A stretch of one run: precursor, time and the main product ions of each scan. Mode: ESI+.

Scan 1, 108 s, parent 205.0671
strong (>30%): 205.067
medium (5-30%): 203.049

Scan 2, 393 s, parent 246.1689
strong (>30%): 85.028 246.169
medium (5-30%): 187.093

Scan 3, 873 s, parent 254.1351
strong (>30%): 125.023 212.127 254.139
medium (5-30%): 110.058 111.046 123.080 124.072 127.039 134.095 140.035 151.109 155.056 156.062 166.120 195.100 198.075 213.131
weak (<5%): 86.096

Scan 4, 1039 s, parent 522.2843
strong (>30%): 184.071 520.340
medium (5-30%): 86.096 124.998 185.075

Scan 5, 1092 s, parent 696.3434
strong (>30%): 637.308 638.307
medium (5-30%): 147.117 239.041 337.024 393.084 525.176 581.242 582.248 639.308 696.347

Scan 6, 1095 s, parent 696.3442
strong (>30%): 637.306 638.306 696.344
medium (5-30%): 147.116 337.021 393.082 525.180 581.243 582.248 639.309

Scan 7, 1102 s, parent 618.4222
strong (>30%): 618.421
medium (5-30%): 121.065 133.079 247.916 540.007

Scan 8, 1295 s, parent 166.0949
strong (>30%): 124.086 166.096
medium (5-30%): 83.059 107.063 125.080

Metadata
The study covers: Eurotium cristatum, Cladosporium tenuissimum, Penicillium sp., Penicillium oxalicum
Medium: potato dextrose agar
Treatment: EGCG bioconversion by fungus
Project: 15 fungal isolates bioconversion EGCG
Tags: flavan-3-ol B-ring fission analogues, Fuzhuan brick tea, dark teas, solid-state fermentation system, fungi, inclusion complexation
